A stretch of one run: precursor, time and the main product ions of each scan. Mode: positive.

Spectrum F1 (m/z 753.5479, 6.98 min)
Peak m/z  RelativeIntensity
753.546  100.0
751.605  34.7
197.225  5.7
117.086  3.5
191.037  3.2
99.076  3.0
493.062  2.9
751.262  2.9
101.057  2.9
127.147  2.8
418.809  2.8
393.348  2.6
597.431  2.6
147.113  2.5
255.238  2.5
749.851  2.5
365.334  2.4
751.379  2.2
292.196  2.2
569.467  2.2
590.572  2.1
626.388  2.1

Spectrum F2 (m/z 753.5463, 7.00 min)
Peak m/z  RelativeIntensity
753.548  100.0
751.604  55.5
313.313  8.0
255.269  7.6
737.634  6.1
227.203  5.5
117.088  5.0
402.277  4.9
593.099  4.6
108.083  4.1
175.125  4.1
247.176  3.9
411.363  3.9
750.477  3.9
232.164  3.8
272.158  3.5
542.995  3.5
730.107  3.5
215.157  3.3
241.212  3.3
311.302  3.3
349.285  3.3

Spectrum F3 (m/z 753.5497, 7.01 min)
Peak m/z  RelativeIntensity
753.547  100.0
751.608  71.1
255.263  15.9
445.278  9.9
424.368  9.1
750.159  9.1
204.150  8.7
732.750  8.5
411.365  7.8
195.809  7.4
293.214  7.4
567.405  7.4
749.424  7.2
117.086  7.0
257.100  7.0
597.434  7.0
116.071  6.8
235.161  6.8
255.232  6.4
485.281  6.4
197.220  6.2
559.126  6.2

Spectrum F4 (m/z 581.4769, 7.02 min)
Peak m/z  RelativeIntensity
581.479  100.0
411.366  7.5
395.369  4.5
579.500  3.2
563.534  3.2
579.448  3.2
579.349  2.8
578.667  2.7
562.536  2.7
437.896  2.3
561.508  2.3
349.185  2.0
445.765  2.0
219.026  2.0
210.990  1.8
233.228  1.8
288.060  1.8
367.978  1.8
228.201  1.7
250.256  1.7
367.243  1.7
394.204  1.7

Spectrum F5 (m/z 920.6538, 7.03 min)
Peak m/z  RelativeIntensity
917.112  100.0
916.617  85.5
215.145  54.0
117.085  50.5
157.123  34.4
918.135  34.4
244.166  33.0
621.408  32.6
302.203  32.3
917.626  29.9
505.336  28.5
101.089  27.1
679.466  26.5
407.294  24.7
175.130  24.4
115.070  23.7
360.257  23.7
273.178  23.4
563.378  22.0
233.173  20.6
795.541  20.6
447.313  19.9

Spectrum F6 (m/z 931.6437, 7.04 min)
Peak m/z  RelativeIntensity
931.641  100.0
929.671  23.6
929.167  12.9
928.665  7.6
303.204  5.7
928.163  5.5
101.091  5.0
360.252  5.0
621.434  5.0
331.226  4.7
626.114  4.7
808.839  4.6
233.172  4.4
157.112  4.3
447.846  4.2
291.216  4.0
418.322  4.0
737.486  3.9
505.358  3.7
299.732  3.6
448.298  3.6
549.734  3.6

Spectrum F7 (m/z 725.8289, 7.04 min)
Peak m/z  RelativeIntensity
725.835  100.0
175.131  40.5
663.449  38.6
117.087  34.1
115.071  23.4
108.077  21.9
664.452  21.7
137.106  20.0
233.169  19.7
723.564  19.0
195.149  18.6
291.212  17.8
166.123  16.5
99.075  15.9
551.332  14.9
607.385  14.9
722.616  14.9
608.390  11.5
186.122  10.9
243.159  10.9
407.311  10.3
262.197  10.0

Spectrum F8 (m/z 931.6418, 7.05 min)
Peak m/z  RelativeIntensity
931.641  100.0
929.163  19.0
929.676  9.1
215.147  9.0
737.507  5.2
929.747  5.1
157.117  4.9
928.162  4.1
928.680  4.0
852.596  3.8
273.180  3.6
465.349  3.6
244.161  3.5
316.208  3.3
115.073  3.2
447.289  3.0
505.850  3.0
314.190  2.9
343.746  2.9
795.534  2.9
302.210  2.8
418.301  2.8

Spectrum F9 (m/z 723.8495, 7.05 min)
Peak m/z  RelativeIntensity
233.176  100.0
663.453  100.0
175.130  75.4
117.085  69.2
607.388  58.3
551.333  54.6
166.125  44.3
664.452  36.3
283.263  34.1
99.075  33.0
137.106  32.6
195.148  30.4
157.120  30.0
186.125  29.3
495.260  25.6
224.163  25.3
118.088  24.5
215.142  24.5
439.196  23.8
233.132  21.6
291.216  20.9
204.147  19.4

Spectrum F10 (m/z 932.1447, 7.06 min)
Peak m/z  RelativeIntensity
932.146  100.0
930.641  26.2
929.669  16.8
929.166  13.4
930.161  10.6
115.070  5.4
389.253  4.5
621.423  4.4
928.164  3.5
680.461  3.4
928.646  3.3
926.440  2.7
233.175  2.6
117.089  2.6
273.188  2.5
360.257  2.5
505.346  2.4
258.161  2.4
795.551  2.4
228.822  2.3
853.547  2.3
429.284  2.2

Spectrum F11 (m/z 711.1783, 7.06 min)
Peak m/z  RelativeIntensity
175.131  100.0
707.579  84.1
233.173  77.3
117.086  71.5
166.127  62.4
99.075  38.0
204.155  37.6
365.138  36.9
137.107  36.6
244.169  35.9
708.579  31.5
101.090  29.8
234.833  29.5
215.146  29.2
273.192  26.1
709.566  24.1
622.435  23.7
157.120  23.4
291.216  22.7
255.155  22.4
505.334  22.0
115.069  21.4

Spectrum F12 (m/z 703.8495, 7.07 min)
Peak m/z  RelativeIntensity
175.131  100.0
117.087  98.0
365.136  71.8
108.080  63.1
233.176  54.2
115.073  35.9
137.104  35.9
166.123  34.5
157.119  25.7
283.259  24.0
291.219  23.8
349.265  22.8
99.074  22.1
366.145  21.1
101.091  18.0
262.196  17.0
700.525  14.8
195.145  13.8
365.177  13.4
465.334  13.4
483.359  13.1
284.266  12.9

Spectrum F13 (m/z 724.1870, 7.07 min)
Peak m/z  RelativeIntensity
117.088  100.0
175.128  89.0
663.459  71.4
233.171  45.2
101.090  39.0
108.079  28.3
99.073  26.5
215.143  24.3
166.121  24.1
607.393  24.1
137.102  23.0
115.073  22.2
664.461  17.7
261.131  16.0
608.404  15.2
255.238  15.0
551.332  13.6
669.960  13.4
721.635  13.1
395.366  12.8
283.266  12.6
380.256  12.6

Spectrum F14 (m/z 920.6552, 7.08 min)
Peak m/z  RelativeIntensity
917.123  100.0
447.304  64.9
186.121  59.1
244.164  51.6
233.173  49.1
117.087  45.6
302.208  45.3
175.130  44.2
917.683  43.7
916.622  39.5
795.541  39.3
331.221  39.1
737.495  38.4
115.069  34.9
679.468  34.2
215.144  34.0
917.615  33.0
563.381  29.3
853.591  28.6
621.421  27.0
911.624  26.7
157.121  26.5

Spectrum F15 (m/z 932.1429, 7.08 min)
Peak m/z  RelativeIntensity
932.145  100.0
929.668  16.5
930.632  13.8
929.169  13.0
930.164  11.2
737.495  5.6
117.088  4.8
679.457  4.0
244.165  3.6
621.414  3.4
99.076  3.3
233.173  3.2
911.660  2.9
206.138  2.7
302.709  2.7
157.121  2.6
157.102  2.5
302.207  2.5
175.123  2.4
273.189  2.4
795.572  2.1
307.105  2.0

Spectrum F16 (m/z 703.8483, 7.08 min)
Peak m/z  RelativeIntensity
117.086  100.0
175.131  76.8
233.175  60.5
365.140  54.3
166.125  47.7
99.075  37.0
115.071  32.1
137.102  30.9
87.038  29.1
291.216  25.9
108.081  23.8
541.392  15.5
157.120  14.7
309.225  13.2
349.252  13.2
283.262  12.3
234.180  9.6
176.112  9.4
255.229  9.4
215.162  8.9
363.131  8.5
309.280  8.1

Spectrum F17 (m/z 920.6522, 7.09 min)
Peak m/z  RelativeIntensity
273.190  100.0
175.130  79.7
302.206  60.8
186.122  55.3
215.142  49.7
117.086  47.0
233.172  47.0
737.503  45.9
244.163  44.9
917.125  41.5
157.118  39.8
99.076  38.8
853.583  38.6
563.381  38.2
115.069  37.9
331.227  37.7
291.216  37.1
679.463  34.6
447.295  33.8
101.091  33.3
360.752  32.5
389.265  30.8

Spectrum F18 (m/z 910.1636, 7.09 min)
Peak m/z  RelativeIntensity
175.131  100.0
262.198  58.9
117.084  50.0
233.175  44.6
108.080  42.2
115.073  40.7
291.217  29.2
195.143  27.2
292.219  23.5
407.302  23.5
425.316  20.2
101.093  18.3
204.152  18.3
99.076  17.0
83.080  15.9
133.083  15.2
157.118  15.0
166.126  15.0
320.236  13.9
349.764  13.3
523.389  12.8
159.139  12.6

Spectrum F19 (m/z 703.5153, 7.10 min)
Peak m/z  RelativeIntensity
117.086  100.0
175.130  92.9
233.173  78.3
137.101  46.7
108.082  39.2
365.138  35.9
87.038  34.7
101.090  33.7
115.071  32.1
166.126  28.4
291.218  23.5
234.179  21.9
283.262  18.2
99.072  18.1
176.136  15.0
195.151  13.8
483.353  13.8
232.158  13.2
407.298  12.2
157.112  12.0
349.258  11.8
204.155  11.6

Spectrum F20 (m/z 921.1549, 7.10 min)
Peak m/z  RelativeIntensity
117.086  100.0
215.144  90.2
244.164  67.6
621.425  60.3
273.192  59.9
186.123  59.4
264.181  51.9
917.125  51.5
447.299  51.1
389.265  48.3
175.131  46.9
302.207  46.3
795.541  43.4
917.619  39.0
911.631  38.4
157.119  37.1
360.250  37.1
563.381  36.9
233.176  36.0
291.212  35.5
99.076  31.1
101.091  30.0

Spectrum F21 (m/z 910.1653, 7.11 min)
Peak m/z  RelativeIntensity
175.130  100.0
233.174  89.7
117.087  65.8
291.217  44.8
262.199  42.7
137.103  29.9
108.079  28.1
320.235  27.5
157.120  25.8
99.076  25.4
159.136  23.4
101.089  23.2
204.153  21.5
407.303  18.8
541.398  16.9
166.127  15.9
367.267  14.3
349.256  13.0
715.510  12.9
599.434  12.2
657.472  11.7
271.195  11.0

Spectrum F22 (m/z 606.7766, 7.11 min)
Peak m/z  RelativeIntensity
175.131  100.0
117.087  95.4
137.102  41.8
99.076  33.8
291.217  32.1
115.071  26.7
233.176  25.6
166.126  24.1
87.040  23.1
176.133  18.2
108.081  16.9
195.144  12.8
425.308  12.0
337.107  11.5
541.392  11.3
326.318  11.0
367.272  11.0
411.362  10.0
483.344  9.7
146.110  9.5
101.094  9.0
367.294  9.0

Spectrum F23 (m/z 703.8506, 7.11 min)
Peak m/z  RelativeIntensity
175.132  100.0
117.085  74.4
365.133  44.0
233.173  42.6
108.080  36.4
137.103  31.2
291.216  29.5
166.123  25.7
115.071  20.9
99.074  19.5
157.118  15.1
283.256  15.0
541.400  12.3
407.304  11.2
425.320  10.9
483.349  10.3
204.150  9.0
173.115  8.4
87.036  7.6
309.272  7.6
367.269  7.6
176.127  7.5

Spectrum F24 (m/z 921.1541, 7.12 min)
Peak m/z  RelativeIntensity
273.188  100.0
302.209  97.7
244.165  80.1
215.143  79.4
737.500  58.6
101.091  57.5
117.086  54.2
186.122  52.1
389.257  49.8
175.130  44.8
795.544  44.3
447.302  43.9
99.075  42.3
331.224  40.7
621.425  39.1
679.463  38.4
360.251  35.3
505.336  33.3
418.297  32.3
563.372  31.1
233.176  30.7
235.159  30.1

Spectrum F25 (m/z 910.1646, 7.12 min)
Peak m/z  RelativeIntensity
175.130  100.0
233.173  68.5
117.086  67.4
291.216  46.1
137.104  43.0
166.126  32.6
204.153  32.3
108.082  31.8
262.196  29.9
157.115  18.6
115.071  17.9
101.089  17.6
349.259  15.3
715.527  15.2
159.137  14.1
195.146  14.1
367.263  13.0
407.302  12.6
483.356  12.2
215.165  11.8
599.438  11.8
99.075  10.5

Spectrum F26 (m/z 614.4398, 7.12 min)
Peak m/z  RelativeIntensity
108.081  100.0
233.173  63.5
117.087  55.6
166.123  43.3
505.340  31.3
215.145  29.7
137.103  28.9
175.130  27.8
389.247  22.1
157.118  19.3
186.125  18.0
447.297  17.4
456.815  15.8
115.070  15.3
427.829  14.7
196.143  14.2
224.166  14.2
118.091  13.6
195.144  13.6
179.149  13.1
195.804  12.0
283.264  12.0

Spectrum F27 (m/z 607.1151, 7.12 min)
Peak m/z  RelativeIntensity
117.087  100.0
175.129  72.9
108.080  69.9
137.104  38.9
233.180  38.9
166.124  24.6
115.069  24.2
87.037  21.8
157.119  19.8
425.318  18.7
204.152  18.3
159.140  17.5
291.209  12.6
155.082  10.6
88.042  10.0
99.075  9.4
234.176  9.2
605.482  8.8
118.089  8.6
349.259  8.6
167.112  7.7
101.089  7.5

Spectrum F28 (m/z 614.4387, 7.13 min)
Peak m/z  RelativeIntensity
108.079  100.0
117.086  90.5
505.334  85.4
175.129  69.2
137.102  63.5
195.804  61.3
99.074  57.8
166.125  50.5
389.242  43.2
196.140  40.9
81.026  38.1
215.148  37.8
233.166  35.9
186.122  33.0
227.201  32.4
291.221  31.4
101.093  29.2
206.138  28.9
283.259  28.6
115.072  28.2
224.167  27.9
447.288  26.7

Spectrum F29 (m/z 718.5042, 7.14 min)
Peak m/z  RelativeIntensity
117.086  100.0
283.262  89.2
233.175  66.1
438.288  56.6
157.121  52.0
467.309  47.0
175.132  45.1
247.831  42.8
302.211  42.8
496.336  41.8
115.072  40.5
505.336  36.8
325.224  36.2
467.810  35.5
663.456  34.9
525.346  34.2
273.185  32.6
389.251  32.6
267.177  31.6
351.221  31.6
438.783  29.9
496.836  29.6

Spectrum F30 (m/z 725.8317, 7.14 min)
Peak m/z  RelativeIntensity
725.831  100.0
175.131  28.2
117.086  25.9
233.171  19.1
204.154  13.9
157.119  13.3
291.222  11.3
137.104  10.2
663.452  10.2
115.072  8.4
438.796  8.3
467.302  7.8
495.265  7.6
724.187  6.7
166.125  6.5
195.148  6.1
349.250  6.1
664.458  5.9
159.137  5.5
409.265  5.5
174.070  5.3
108.080  5.2

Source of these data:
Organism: Homo sapiens
MS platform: maXis
Run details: clinical group: healthy; material: skin
Project: DrugMetabolism
MassIVE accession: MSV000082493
